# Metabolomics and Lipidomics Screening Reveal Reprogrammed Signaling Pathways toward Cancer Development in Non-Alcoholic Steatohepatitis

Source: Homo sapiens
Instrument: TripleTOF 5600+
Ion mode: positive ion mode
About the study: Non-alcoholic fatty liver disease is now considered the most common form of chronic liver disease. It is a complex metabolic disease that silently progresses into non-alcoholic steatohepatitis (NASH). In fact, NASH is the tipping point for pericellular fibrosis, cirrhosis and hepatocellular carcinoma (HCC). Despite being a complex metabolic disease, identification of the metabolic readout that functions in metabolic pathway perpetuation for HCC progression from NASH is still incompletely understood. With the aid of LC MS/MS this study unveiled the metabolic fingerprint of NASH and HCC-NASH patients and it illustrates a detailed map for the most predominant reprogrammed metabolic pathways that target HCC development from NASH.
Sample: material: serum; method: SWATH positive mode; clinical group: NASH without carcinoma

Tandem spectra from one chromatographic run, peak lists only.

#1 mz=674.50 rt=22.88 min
   ProductMz    abundance
=========================
     221.083           60
     355.072           81
     429.087           72
     430.083           81
     495.265          334
     496.269           59
     551.325          340
     552.327           90
     605.404           51
     607.389          492
     608.391          148
     609.368           54
     622.483           51
     651.468          159
     652.450           82
     653.479           97
     654.471           59
     657.505          133
     658.486           50
     659.403           63
     662.492           60
     663.457          999
     664.458          602
     665.425           58
     665.476          107
     666.459           51
     667.441           71
     674.501          129

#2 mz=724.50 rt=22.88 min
   ProductMz    abundance
=========================
     184.075          544
     457.298          108
     608.417          155
     663.449          999
     664.472          277
     700.627          134
     701.403          488
     701.568          167
     702.418          167
     702.567          135
     703.382          234
     703.568          623
     704.590          422
     705.307          134
     705.481          253
     705.550          235
     706.601          370
     708.457          436
     709.548          168
     710.560          135
     711.453          491
     712.440          202
     715.560          135
     716.448          101
     716.545          153
     717.575          101
     720.542          102
     721.563          359

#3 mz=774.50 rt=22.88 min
   ProductMz    abundance
=========================
     184.072          472
     185.074           26
     281.052           29
     521.452           51
     665.412           25
     737.443           37
     739.527           34
     747.528           27
     751.592           47
     754.625           41
     756.581           68
     757.547           62
     758.250           41
     758.562          999
     759.211           51
     759.565          390
     760.228           72
     760.577          265
     761.197           34
     761.580          165
     763.201           27
     763.547           65
     766.566           34
     767.553           41
     768.539           96
     769.590           89
     771.556           72
     772.569           27

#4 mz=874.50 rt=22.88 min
   ProductMz    abundance
=========================
     227.203          147
     307.257           43
     309.277          214
     355.080          183
     447.140          309
     851.247          284
     852.248           71
     852.343          142
     853.296          213
     853.539          428
     855.599          213
     856.657          213
     861.620          999
     863.590          214
     869.585           72
     871.672          144

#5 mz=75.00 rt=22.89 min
   ProductMz    abundance
=========================
      50.015           56
      51.024           91
      53.004          101
      53.039          297
      54.039           23
      55.054          212
      56.020           31
      56.051           63
      58.032           32
      58.065           73
      59.049          698
      60.045          999
      61.026           99
      61.043          239
      65.038           60
      67.054           52
      68.047           43
      69.045          249
      70.065          151
      72.044           72
      72.081           59

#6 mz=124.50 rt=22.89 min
   ProductMz    abundance
=========================
      53.039          278
      55.054          370
      58.065          240
      60.045          568
      61.039          302
      65.039          893
      67.055          367
      72.080          365
      73.064          371
      77.038          897
      78.037          341
      79.054          679
      81.070          430
      91.055          526
      92.051          273
      93.060          670
      94.067          289
     100.075          240
     103.054          258
     106.064          547
     107.074          395
     108.081          800
     109.012          962
     109.077          387
     118.077          381
     120.084          352
     121.085          387
     122.097          999

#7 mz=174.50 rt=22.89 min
   ProductMz    abundance
=========================
      55.055          330
      57.071          158
      67.055          181
      69.071          364
      77.040           98
      79.055          175
      81.071          175
      83.087          132
      91.054          152
      93.070          202
      95.087          171
      97.065          103
     102.092          166
     105.071           74
     107.088          175
     119.086           94
     121.102           95
     135.117          460
     149.023          186
     153.128          285
     156.084           78
     158.102          114
     158.155          999
     159.158          129
     161.135           95
     163.148          276
     170.098          119
     171.141           85

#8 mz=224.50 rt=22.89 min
   ProductMz    abundance
=========================
      55.054          519
      67.054          723
      69.069          468
      79.055          264
      81.069          893
      83.084          304
      91.053          358
      93.070          584
      95.084          872
     105.070          337
     107.084          423
     109.100          350
     119.084          423
     121.101          711
     123.116          284
     133.101          675
     135.116          643
     137.132          585
     147.118          357
     149.023          813
     155.142          668
     161.133          460
     163.147          704
     181.157          323
     189.163          900
     205.157          565
     207.172          999
     215.173          280

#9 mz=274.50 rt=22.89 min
   ProductMz    abundance
=========================
      55.054          184
      57.069          259
      67.054          372
      69.069          302
      71.085          262
      81.069          585
      83.084          290
      93.068          192
      95.084          608
      97.099          265
     109.099          252
     119.085          187
     121.101          262
     123.116          278
     133.101          249
     135.116          260
     137.132          231
     141.127          198
     147.116          203
     149.023          999
     155.143          286
     161.132          226
     245.227          598
     251.201          222
     253.252          218
     263.238          683
     264.240          182
     270.280          301

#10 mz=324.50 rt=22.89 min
   ProductMz    abundance
=========================
      57.069          153
      69.069          171
      71.085          160
      81.069          180
      83.086          131
      95.084          174
      97.100          157
     109.099          140
     121.100          138
     123.117          107
     133.100          143
     135.116          117
     141.125          111
     155.143          142
     198.149          232
     245.224          325
     246.230          111
     253.253          118
     263.238          484
     264.240          202
     265.249          128
     281.248          999
     282.251          534
     283.252          209
     299.257          206
     313.276          193
     317.269          116
     321.279          178

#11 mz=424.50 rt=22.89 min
   ProductMz    abundance
=========================
      81.069           91
     133.099           86
     171.137          103
     185.120           86
     283.263          122
     371.323          105
     385.333          109
     387.333          196
     389.342          433
     390.342          134
     391.353          230
     395.329          105
     397.341          139
     401.342          188
     403.358          431
     404.362          130
     405.371          915
     406.377          305
     407.341          408
     408.351          118
     411.325          203
     413.338          473
     414.342          242
     415.357          999
     416.360          252
     417.352          247
     419.357          173
     421.354          177

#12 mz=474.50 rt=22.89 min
   ProductMz    abundance
=========================
     263.236           86
     391.355          180
     397.345          140
     405.369          144
     413.337          104
     415.355          872
     416.357          352
     417.365          111
     431.351          159
     433.365          999
     434.370          509
     435.370          127
     439.353          101
     441.368          157
     443.378           72
     449.359          146
     450.364           84
     451.374          217
     452.379           79
     457.363          161
     459.378          196
     461.379          105
     463.357           88
     465.364          123
     467.373          230
     468.378           91
     469.386          560
     470.390          226

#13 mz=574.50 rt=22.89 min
   ProductMz    abundance
=========================
     245.224          107
     263.235          186
     279.231          156
     281.245          999
     282.249          333
     299.257          297
     317.266          511
     318.270          133
     339.249          134
     521.421          119
     539.433          107
     541.442          128
     549.448          130
     550.449          140
     551.368          264
     552.374          129
     557.454          484
     558.359          129
     558.460          251
     559.469          452
     560.474          202
     561.390          115
     561.486          333
     562.486          202
     563.427          512
     564.429          218
     565.431          153
     567.453          119

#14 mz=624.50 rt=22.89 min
   ProductMz    abundance
=========================
     279.232          351
     355.071          449
     557.460          274
     573.450          283
     574.454          254
     575.468          957
     576.471          275
     587.453          227
     589.451          218
     593.473          497
     595.487          194
     601.409          244
     603.411          210
     603.491          205
     605.418          999
     606.431          351
     607.432          554
     609.458          388
     610.184          822
     610.486          262
     611.181          393
     612.191          293
     613.432          691
     614.430          242
     615.456          729
     616.460          258
     617.456          458
     619.491          203

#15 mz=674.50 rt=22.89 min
   ProductMz    abundance
=========================
     355.072           45
     429.089           59
     439.207           60
     495.267          290
     496.268          151
     537.459           51
     551.324          234
     552.337           57
     607.389          309
     608.387          195
     609.413           59
     650.467           78
     651.473          185
     652.281           61
     652.461           87
     653.471           64
     653.529           45
     658.490           82
     659.507           62
     661.463           68
     662.483           45
     663.453          999
     664.453          668
     665.457          233
     666.449           48
     668.441           57
     671.455           71
     672.517           56

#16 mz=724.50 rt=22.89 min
   ProductMz    abundance
=========================
     184.076          567
     439.188          139
     467.381          251
     469.343          144
     537.459          269
     607.397          204
     663.462          859
     664.460          450
     665.463          194
     665.511          214
     701.404          242
     701.457          220
     701.533          286
     703.483          288
     703.573          999
     704.453          176
     705.353          176
     705.525          176
     707.334          176
     707.512          176
     709.517          245
     711.590          201
     712.575          245
     713.591          513
     716.544          178
     717.538          133
     720.489          291
     721.402          134

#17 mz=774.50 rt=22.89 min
   ProductMz    abundance
=========================
     184.074          371
     185.075           30
     281.047           23
     357.058           21
     743.581           30
     755.489           60
     758.227          215
     758.569          999
     759.568          519
     760.232           46
     760.575          301
     761.213           30
     761.579          160
     761.642           45
     762.576           27
     762.636           23
     764.573           68
     766.548           53
     767.576           27
     768.599           46
     768.669           46
     769.527           38
     769.607           23
     771.589           76
     772.605           46

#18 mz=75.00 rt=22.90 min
   ProductMz    abundance
=========================
      50.015           50
      51.023           64
      53.003           75
      53.040          104
      55.054           43
      56.049           40
      58.025           20
      58.065           68
      59.050          462
      60.045          999
      61.040          161
      65.036           72
      67.053          155
      68.053           48
      69.046          302
      69.072           34
      70.066          149
      72.043           76
      72.080           27

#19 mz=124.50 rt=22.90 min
   ProductMz    abundance
=========================
      55.056          336
      59.051          428
      60.045          553
      65.040          856
      67.054          225
      69.070          220
      72.081          498
      73.066          293
      77.040          613
      78.038          192
      79.054          421
      80.050          223
      81.070          219
      91.055          613
      92.051          207
      93.062          279
     105.071          339
     106.067          511
     107.075          379
     108.050          206
     108.082          423
     109.012          961
     109.078          496
     114.091          327
     120.080          272
     121.029          172
     121.087          299
     122.098          999

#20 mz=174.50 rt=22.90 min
   ProductMz    abundance
=========================
      55.055          360
      57.069          160
      67.055          171
      69.070          439
      77.039           99
      79.054          166
      81.070          250
      83.086          180
      91.055          108
      93.070          223
      95.086          158
      97.066           98
     102.092          162
     105.068           87
     107.085          172
     109.101          105
     121.101           78
     133.102          117
     135.117          418
     149.024          195
     153.129          328
     158.154          999
     159.156          165
     161.129          125
     163.148          304
     170.096           92
     171.142           82
     172.101          106

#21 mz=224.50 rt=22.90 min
   ProductMz    abundance
=========================
      55.053          445
      67.053          787
      69.069          447
      79.053          519
      81.069          999
      83.083          265
      91.053          242
      93.069          607
      95.084          853
     105.068          274
     107.084          388
     109.099          367
     119.084          447
     121.100          478
     123.114          254
     131.086          223
     133.098          528
     135.115          556
     137.130          512
     147.116          234
     149.022          559
     155.142          551
     161.131          524
     163.146          502
     189.163          678
     205.156          502
     207.173          809
     220.186          229

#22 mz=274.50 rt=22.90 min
   ProductMz    abundance
=========================
      55.053          185
      57.069          232
      67.053          346
      69.069          243
      71.084          180
      81.069          452
      83.085          213
      93.069          156
      95.084          444
      97.100          219
     109.099          191
     121.100          253
     123.116          238
     133.100          226
     135.115          197
     137.130          192
     141.126          162
     147.115          171
     149.022          999
     149.133          175
     155.142          246
     161.130          218
     163.147          140
     245.226          541
     251.200          224
     263.235          634
     264.240          160
     270.277          324

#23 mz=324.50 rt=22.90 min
   ProductMz    abundance
=========================
      57.069          124
      67.053           94
      69.069          112
      71.084          102
      81.069          173
      83.084          102
      95.084          146
      97.100          104
     109.099          140
     121.100          113
     133.101          143
     141.127          121
     155.142          108
     168.176          133
     185.118          100
     198.148          127
     245.227          241
     246.230          135
     254.254           94
     263.238          361
     264.244          146
     281.246          999
     282.250          629
     283.258          201
     299.258          150
     306.248          113
     313.272          146
     317.260          103

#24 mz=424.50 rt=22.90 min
   ProductMz    abundance
=========================
      95.084           96
     133.099          112
     171.136          128
     283.264          103
     319.266           88
     385.324          139
     387.329          160
     389.341          480
     390.348          138
     391.354          242
     395.332          121
     397.343          200
     401.339          240
     403.354          425
     404.358          127
     405.373          984
     406.374          418
     407.337          410
     408.351          146
     411.329          189
     413.341          466
     414.346          228
     415.358          999
     416.359          243
     417.367          120
     418.345          107
     419.354          223
     421.363          102

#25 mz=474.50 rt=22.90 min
   ProductMz    abundance
=========================
     263.234           89
     367.357           92
     391.353          178
     397.344          119
     405.369          141
     413.341          118
     415.356          816
     416.358          244
     417.365          112
     431.350          173
     433.366          999
     434.369          393
     435.372          100
     439.350          111
     441.372          175
     449.361          112
     450.363          123
     451.375          225
     457.367          132
     459.380          216
     461.378          100
     463.372           98
     465.363          130
     467.373          242
     468.377           95
     469.387          472
     470.391          170
     471.382          114

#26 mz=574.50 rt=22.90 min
   ProductMz    abundance
=========================
     263.236          193
     279.231          158
     281.247          999
     282.251          227
     299.260          366
     317.269          554
     318.273          152
     339.246          148
     523.440          159
     539.437          112
     541.448          114
     549.445          153
     550.453          156
     551.370          310
     553.399          118
     555.433          117
     557.359          158
     557.455          552
     558.363          140
     558.463          350
     559.369          134
     559.472          630
     560.472          267
     561.398          207
     561.487          463
     562.487          192
     563.430          662
     564.428          227

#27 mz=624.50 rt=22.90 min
   ProductMz    abundance
=========================
     355.070          628
     356.071          190
     575.476          322
     593.468          169
     601.395          164
     601.491          235
     604.461          195
     605.415          999
     606.417          324
     607.427          700
     608.431          188
     609.451          562
     610.181          923
     611.174          696
     611.473          231
     612.181          398
     612.503          171
     613.185          202
     613.421          380
     615.446          641
     616.440          345
     617.459          351
     618.451          285
     619.491          363
     620.477          179
     621.395          191
     621.486          185
     624.493          178

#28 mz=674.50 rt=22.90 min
   ProductMz    abundance
=========================
     430.104           36
     431.074           49
     439.197           36
     495.264          195
     496.262           81
     497.256           36
     509.425           47
     551.330          240
     552.337           85
     607.385          358
     608.392          124
     609.258           40
     651.433           44
     651.481           68
     652.481           75
     653.475           68
     654.479           78
     656.489           85
     657.471           44
     659.403           86
     660.450           51
     661.459           35
     663.448          999
     664.450          599
     665.470          165
     666.447           54
     671.502           44
     672.524           44

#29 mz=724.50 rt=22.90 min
   ProductMz    abundance
=========================
     184.071          606
     415.284          161
     467.375          213
     495.273          353
     519.416          180
     551.496          231
     607.399          367
     608.398          194
     663.450          589
     664.481          609
     697.554          416
     701.417          736
     701.573          365
     702.561          261
     703.401          604
     703.582          999
     704.549          685
     705.503          471
     705.570          209
     706.510          314
     707.492          629
     713.572          368
     716.559          264
     718.537          291
     719.543          264
     721.476          265
     721.524          453
     722.510          265

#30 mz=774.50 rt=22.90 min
   ProductMz    abundance
=========================
     184.072          311
     185.076           24
     221.087           25
     355.078           39
     495.435           23
     535.490           32
     607.390           25
     663.446           26
     739.516           28
     753.596          142
     754.550           38
     754.720          132
     756.568           94
     757.603           33
     758.573          999
     759.215           63
     759.571          381
     760.566          201
     761.591          109
     762.519           28
     762.589           28
     763.494           28
     764.599           38
     768.610           33
     769.607           29
     770.621           29
